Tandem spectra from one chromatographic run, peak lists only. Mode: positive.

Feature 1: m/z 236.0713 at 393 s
236.071; 131 | 231.995; 146 | 212.213; 64 | 135.043; 68 | 79.056; 58 | 73.991; 89 | 59.931; 50 | 56.965; 999 | 55.935; 57 | 51.969; 45 | 50.923; 47

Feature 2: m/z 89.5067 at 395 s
72.937; 200 | 56.965; 999 | 55.935; 250

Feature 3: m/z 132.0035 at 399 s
122.019; 622 | 108.958; 54 | 99.003; 427 | 97.008; 973 | 94.923; 50 | 93.037; 221 | 90.948; 310 | 88.022; 50 | 86.096; 108 | 78.997; 63 | 72.937; 567 | 71.929; 73 | 59.930; 48 | 56.965; 999 | 55.935; 334 | 53.003; 76 | 51.913; 50

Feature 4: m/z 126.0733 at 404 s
126.073; 59 | 120.981; 83 | 102.970; 247 | 95.016; 58 | 93.037; 837 | 84.960; 847 | 79.021; 78 | 75.026; 155 | 71.952; 128 | 56.965; 999

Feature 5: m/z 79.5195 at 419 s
63.998; 59 | 56.965; 999 | 53.039; 36 | 53.002; 233

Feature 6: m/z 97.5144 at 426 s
90.948; 60 | 72.937; 100 | 56.965; 999 | 55.935; 149

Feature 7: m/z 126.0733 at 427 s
120.981; 138 | 102.970; 276 | 93.037; 177 | 84.960; 755 | 71.952; 128 | 56.965; 999

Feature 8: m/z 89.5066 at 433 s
72.937; 369 | 66.564; 39 | 56.965; 999 | 55.935; 578 | 55.718; 35 | 53.823; 40 | 51.150; 33

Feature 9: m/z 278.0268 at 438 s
273.022; 34 | 255.010; 65 | 250.006; 540 | 236.072; 54 | 231.995; 467 | 222.854; 31 | 73.992; 34 | 56.965; 999

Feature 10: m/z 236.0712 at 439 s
236.070; 71 | 231.995; 223 | 102.988; 51 | 68.096; 40 | 60.987; 45 | 56.965; 999

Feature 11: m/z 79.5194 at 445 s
69.599; 40 | 63.998; 67 | 60.357; 35 | 56.965; 999 | 55.019; 31 | 54.243; 35 | 53.003; 292

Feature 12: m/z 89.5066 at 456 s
72.937; 360 | 56.965; 999 | 55.935; 466

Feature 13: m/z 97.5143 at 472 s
90.948; 64 | 72.937; 119 | 56.965; 999 | 55.935; 154

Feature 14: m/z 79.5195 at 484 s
70.451; 43 | 66.809; 36 | 63.998; 117 | 60.957; 39 | 56.965; 999 | 55.018; 38 | 54.378; 35 | 53.003; 400 | 50.271; 42

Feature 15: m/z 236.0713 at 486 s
236.072; 83 | 231.995; 559 | 176.821; 66 | 73.991; 81 | 56.965; 999

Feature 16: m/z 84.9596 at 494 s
84.960; 236 | 71.952; 154 | 56.965; 999 | 53.002; 31

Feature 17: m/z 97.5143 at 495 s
91.923; 82 | 72.937; 141 | 56.965; 999 | 55.935; 193

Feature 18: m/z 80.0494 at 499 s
80.049; 141 | 63.998; 91 | 56.965; 999 | 53.003; 378

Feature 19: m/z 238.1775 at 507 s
238.177; 785 | 231.994; 229 | 221.758; 59 | 196.168; 74 | 97.882; 68 | 84.960; 84 | 56.965; 999

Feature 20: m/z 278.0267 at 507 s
273.021; 35 | 255.011; 88 | 250.006; 509 | 236.071; 112 | 231.995; 408 | 213.983; 34 | 73.991; 44 | 56.965; 999

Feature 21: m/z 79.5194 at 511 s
75.151; 56 | 75.136; 47 | 65.921; 46 | 64.426; 46 | 63.998; 112 | 56.965; 999 | 53.003; 411 | 51.807; 51 | 50.637; 50

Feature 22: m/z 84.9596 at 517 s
84.960; 236 | 66.965; 53 | 56.965; 999 | 53.003; 55

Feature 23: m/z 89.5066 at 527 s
77.671; 39 | 72.937; 593 | 72.366; 44 | 70.188; 39 | 61.369; 41 | 56.965; 999 | 55.935; 681

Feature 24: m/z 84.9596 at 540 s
84.960; 252 | 71.952; 118 | 61.935; 43 | 56.965; 999 | 53.003; 117

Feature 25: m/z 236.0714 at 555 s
236.071; 125 | 231.995; 412 | 81.070; 53 | 75.976; 51 | 73.991; 98 | 65.032; 51 | 56.965; 999

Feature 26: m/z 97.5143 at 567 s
90.948; 60 | 72.937; 165 | 56.965; 999 | 55.935; 195

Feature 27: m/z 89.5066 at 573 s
72.937; 778 | 57.013; 39 | 56.965; 893 | 55.935; 999

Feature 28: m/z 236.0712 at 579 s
236.072; 85 | 231.995; 288 | 196.169; 67 | 160.074; 48 | 114.975; 49 | 73.991; 55 | 56.965; 999 | 55.935; 43

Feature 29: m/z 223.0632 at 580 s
223.064; 999 | 200.973; 345 | 199.997; 128 | 176.981; 100 | 144.955; 101 | 132.959; 136 | 96.995; 129 | 95.943; 91 | 92.926; 79 | 91.057; 474 | 81.000; 175 | 79.021; 350 | 75.094; 76 | 67.935; 164 | 62.990; 401 | 61.011; 177 | 56.965; 182 | 54.993; 103 | 51.940; 202 | 50.015; 75

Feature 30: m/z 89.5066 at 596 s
72.937; 844 | 57.935; 93 | 56.965; 999 | 55.935; 872 | 53.939; 42

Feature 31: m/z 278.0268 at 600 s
273.022; 69 | 255.011; 130 | 251.008; 40 | 250.006; 579 | 237.074; 32 | 236.071; 145 | 232.998; 40 | 231.995; 605 | 213.984; 51 | 149.023; 31 | 74.975; 54 | 73.991; 50 | 56.965; 999

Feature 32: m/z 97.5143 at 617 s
90.948; 66 | 72.937; 129 | 56.965; 999 | 55.935; 181

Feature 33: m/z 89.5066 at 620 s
72.937; 780 | 57.935; 115 | 56.965; 974 | 55.935; 999

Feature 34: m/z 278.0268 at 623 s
273.022; 79 | 255.011; 129 | 251.008; 42 | 250.006; 622 | 236.071; 130 | 232.997; 35 | 231.995; 570 | 213.983; 43 | 74.975; 63 | 73.991; 54 | 57.070; 36 | 56.965; 999

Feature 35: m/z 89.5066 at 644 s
72.937; 748 | 68.951; 51 | 57.935; 125 | 56.965; 931 | 55.935; 999

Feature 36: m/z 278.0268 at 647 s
273.023; 50 | 255.010; 102 | 251.008; 30 | 250.006; 537 | 236.072; 90 | 231.995; 497 | 213.984; 30 | 91.925; 30 | 73.991; 41 | 56.965; 999

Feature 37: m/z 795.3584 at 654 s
795.358; 52 | 410.179; 155 | 409.174; 999 | 184.074; 305 | 125.000; 75 | 86.097; 194

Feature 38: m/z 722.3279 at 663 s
688.804; 40 | 558.024; 38 | 438.197; 169 | 437.193; 999 | 184.074; 134 | 177.061; 39 | 125.000; 38 | 115.143; 35 | 104.852; 34

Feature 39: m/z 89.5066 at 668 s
72.937; 676 | 62.042; 58 | 57.935; 80 | 56.965; 999 | 55.935; 872

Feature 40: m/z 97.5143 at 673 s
90.947; 38 | 72.937; 124 | 56.965; 999 | 55.935; 117

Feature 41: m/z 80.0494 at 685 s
80.049; 561 | 63.998; 117 | 56.965; 522 | 53.003; 999

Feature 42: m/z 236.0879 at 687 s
231.996; 267 | 213.950; 45 | 166.048; 32 | 107.085; 76 | 73.991; 72 | 65.039; 32 | 57.034; 34 | 56.965; 999

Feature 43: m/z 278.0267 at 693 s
273.021; 46 | 255.011; 107 | 250.006; 600 | 236.072; 144 | 231.995; 490 | 73.991; 39 | 56.965; 999

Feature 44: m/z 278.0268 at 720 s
273.021; 47 | 255.011; 32 | 251.008; 32 | 250.006; 543 | 236.072; 123 | 231.995; 512 | 73.991; 98 | 56.965; 999

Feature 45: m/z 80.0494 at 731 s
80.049; 660 | 63.998; 79 | 56.965; 219 | 53.003; 999

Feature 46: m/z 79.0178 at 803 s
79.021; 277 | 76.245; 54 | 75.003; 51 | 68.744; 50 | 63.998; 443 | 61.945; 45 | 61.011; 87 | 56.965; 244 | 56.472; 45 | 55.018; 61 | 53.998; 43 | 53.039; 65 | 53.003; 999 | 52.892; 48 | 51.023; 55 | 50.286; 47 | 50.016; 48

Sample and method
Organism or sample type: Homo sapiens
Mass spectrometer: Q Exactive
Clinical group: first episode psychosis
Material: plasma
Study: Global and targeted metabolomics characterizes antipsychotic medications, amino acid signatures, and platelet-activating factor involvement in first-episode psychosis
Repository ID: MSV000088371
